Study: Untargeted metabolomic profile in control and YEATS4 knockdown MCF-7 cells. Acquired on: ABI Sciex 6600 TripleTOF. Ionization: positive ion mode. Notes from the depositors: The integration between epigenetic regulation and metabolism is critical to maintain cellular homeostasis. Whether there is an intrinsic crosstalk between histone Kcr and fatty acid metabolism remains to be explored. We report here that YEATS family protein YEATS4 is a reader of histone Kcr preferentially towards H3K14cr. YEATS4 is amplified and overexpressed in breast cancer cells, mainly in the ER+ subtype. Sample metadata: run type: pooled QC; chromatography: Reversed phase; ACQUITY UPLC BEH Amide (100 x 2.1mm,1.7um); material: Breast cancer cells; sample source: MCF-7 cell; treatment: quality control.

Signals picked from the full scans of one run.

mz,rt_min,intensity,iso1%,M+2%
257.978,3.97,2.5e3,-,-
425.088,3.97,2.0e3,-,-
414.975,3.97,1.9e3,-,-
302.022,3.97,1.9e3,-,-
610.210,3.97,1.6e3,-,-
217.114,3.98,3.4e3,-,-
180.984,3.98,3.1e3,-,-
497.111,3.98,2.4e3,-,-
598.162,3.98,1.6e3,-,-
325.060,3.98,1.6e3,-,-
209.098,3.98,1.6e3,-,-
192.093,3.99,4.2e3,-,-
279.167,3.99,3.5e3,-,-
338.980,3.99,2.4e3,-,-
241.996,3.99,1.5e3,-,-
149.028,4.00,8.2e3,-,-
240.996,4.00,6.0e3,-,-
286.984,4.00,4.8e3,-,-
206.108,4.00,4.1e3,-,-
214.961,4.00,2.5e3,-,-
201.059,4.00,1.9e3,-,-
220.116,4.00,1.9e3,-,-
208.178,4.00,1.7e3,-,-
252.180,4.01,3.2e3,-,-
126.025,4.01,2.0e3,-,-
155.050,4.01,1.8e3,-,-
276.059,4.03,2.2e3,-,-
538.175,4.03,2.1e3,-,-
238.104,4.03,1.8e3,-,-
504.189,4.04,7.2e3,30,-
374.154,4.04,4.6e3,-,-
450.264,4.04,1.9e3,-,-
203.146,4.04,1.9e3,-,-
466.239,4.04,1.8e3,22,-
353.205,4.04,1.8e3,-,-
657.274,4.04,1.5e3,-,-
394.684,4.04,1.5e3,80,-
222.105,4.05,1.4e4,12,-
319.166,4.05,1.4e4,-,-
304.173,4.05,1.3e4,-,-
260.062,4.05,1.3e4,12,11
361.178,4.05,1.1e4,17,-
204.093,4.05,1.0e4,-,-
342.182,4.05,9.0e3,-,-
416.277,4.05,8.4e3,31,19
320.130,4.05,8.2e3,29,-
432.255,4.05,7.3e3,24,-
345.199,4.05,6.9e3,28,-
186.082,4.05,5.4e3,-,-
293.167,4.05,5.2e3,31,-
385.680,4.05,4.9e3,41,-
301.658,4.05,4.6e3,-,-
302.665,4.05,4.4e3,-,-
318.148,4.05,4.2e3,31,-
138.059,4.05,4.0e3,-,-
305.147,4.05,3.3e3,-,-
473.221,4.05,3.3e3,-,-
377.691,4.05,3.0e3,-,-
244.610,4.05,2.8e3,-,-
462.214,4.05,2.8e3,50,-
283.139,4.05,2.7e3,-,-
228.098,4.05,2.7e3,-,-
487.196,4.05,2.7e3,43,-
585.325,4.05,2.6e3,-,-
402.673,4.05,2.6e3,-,-
348.067,4.05,2.5e3,-,-
168.071,4.05,2.2e3,-,-
488.213,4.05,2.1e3,-,-
770.354,4.05,2.1e3,-,-
623.287,4.05,2.0e3,40,-
321.125,4.05,2.0e3,-,-
514.248,4.05,2.0e3,40,-
366.704,4.05,1.9e3,-,-
543.201,4.05,1.9e3,41,-
286.179,4.05,1.9e3,-,-
479.208,4.05,1.8e3,58,-
387.190,4.05,1.7e3,-,-
530.227,4.05,1.7e3,-,-
175.124,4.05,1.6e3,-,-
601.303,4.05,1.5e3,-,-
214.100,4.07,1.2e4,-,-
174.044,4.07,1.1e4,-,-
605.171,4.07,8.6e3,26,-
453.158,4.07,5.5e3,-,-
527.191,4.07,4.8e3,27,-
410.069,4.07,4.6e3,-,-
130.101,4.07,4.3e3,-,-
377.158,4.07,3.8e3,-,-
343.161,4.07,3.2e3,-,-
237.114,4.07,2.9e3,-,-
426.042,4.07,2.6e3,-,-
423.175,4.07,2.4e3,24,-
383.148,4.07,2.1e3,25,24
195.103,4.07,2.0e3,-,-
465.186,4.07,1.6e3,-,-
567.213,4.07,1.5e3,38,-
227.615,4.07,1.5e3,-,-
382.082,4.08,4.7e3,-,-
252.598,4.08,4.2e3,30,-
338.158,4.08,1.7e3,-,-
417.137,4.08,1.5e3,-,-
112.090,4.08,1.5e3,-,-
357.122,4.09,3.6e3,-,-
297.165,4.09,1.5e3,-,-
312.072,4.10,2.9e3,-,-
363.176,4.10,1.7e3,-,-
358.220,4.10,1.6e3,-,-
180.105,4.11,1.5e3,-,-
139.102,4.13,2.3e3,-,-
104.060,4.13,2.0e3,-,-
631.401,4.13,1.5e3,33,-
159.118,4.14,1.5e4,10,-
156.044,4.14,4.8e3,-,-
268.113,4.14,3.2e3,15,-
219.141,4.15,5.7e3,-,-
136.065,4.15,4.2e3,-,-
70.067,4.15,2.5e3,-,-
246.104,4.15,2.4e3,-,-
201.057,4.15,1.8e3,-,-
204.040,4.16,6.3e3,-,-
253.137,4.16,5.2e3,-,-
275.120,4.16,4.8e3,-,-
245.068,4.16,2.3e3,-,-
229.162,4.18,5.2e3,-,-
362.036,4.18,2.5e3,-,-
495.257,4.18,2.5e3,-,-
338.980,4.18,2.1e3,-,-
180.984,4.18,2.0e3,-,-
317.115,4.19,3.5e3,-,-
214.961,4.19,3.2e3,-,-
186.013,4.19,2.3e3,-,-
351.098,4.19,1.8e3,-,-
414.969,4.19,1.5e3,-,-
350.125,4.21,1.8e3,-,-
323.137,4.22,9.6e3,15,-
399.127,4.22,8.4e3,-,-
207.213,4.22,7.4e3,-,-
432.255,4.22,7.2e3,-,-
103.797,4.22,6.0e3,-,-
345.201,4.22,5.0e3,30,-
244.609,4.22,3.6e3,-,-
337.121,4.22,2.6e3,-,-
215.101,4.22,2.5e3,-,-
487.195,4.22,1.8e3,40,-
271.143,4.22,1.6e3,-,-
466.241,4.22,1.6e3,-,-
530.227,4.22,1.5e3,-,-
235.605,4.23,1.4e4,26,-
319.166,4.23,1.2e4,-,-
361.178,4.23,1.1e4,20,-
285.176,4.23,8.5e3,22,-
320.130,4.23,8.1e3,29,-
416.276,4.23,7.4e3,-,-
342.183,4.23,6.9e3,20,-
385.678,4.23,5.5e3,12,-
377.692,4.23,3.2e3,-,-
318.149,4.23,3.0e3,36,-
585.326,4.23,2.7e3,-,-
293.666,4.23,2.6e3,-,-
514.250,4.23,2.4e3,31,-
770.353,4.23,2.3e3,44,-
359.197,4.23,2.2e3,25,-
462.715,4.23,2.1e3,84,-
623.284,4.23,2.0e3,-,-
451.229,4.23,1.9e3,41,-
402.673,4.23,1.8e3,-,-
601.303,4.23,1.5e3,-,-
488.211,4.23,1.5e3,35,-
69.071,4.25,1.2e4,8,-
60.082,4.25,4.3e3,9,-
293.168,4.25,4.2e3,-,-
454.226,4.25,3.0e3,-,-
305.146,4.25,3.0e3,-,-
247.210,4.25,2.8e3,22,-
307.160,4.25,1.7e3,-,-
389.177,4.26,9.3e3,29,-
257.157,4.26,6.5e3,-,-
216.062,4.26,5.6e3,-,-
235.174,4.26,4.4e3,-,-
287.137,4.26,2.7e3,-,-
542.246,4.26,2.2e3,-,-
630.262,4.26,2.1e3,-,-
477.192,4.27,8.7e3,-,-
184.102,4.27,7.9e3,18,-
558.222,4.27,7.7e3,31,-
497.243,4.27,3.4e3,-,-
411.157,4.27,3.4e3,-,-
373.196,4.27,3.3e3,-,-
90.057,4.27,2.8e3,-,-
375.156,4.27,2.1e3,-,-
592.210,4.27,2.1e3,54,-
331.215,4.27,1.5e3,-,-
340.081,4.27,1.5e3,-,-
167.094,4.28,4.7e3,-,-
279.170,4.28,2.9e3,-,-
306.096,4.28,2.1e3,-,-
423.160,4.28,1.9e3,-,-
487.149,4.28,1.8e3,-,-
276.086,4.28,1.6e3,-,-
148.118,4.29,3.8e3,-,-
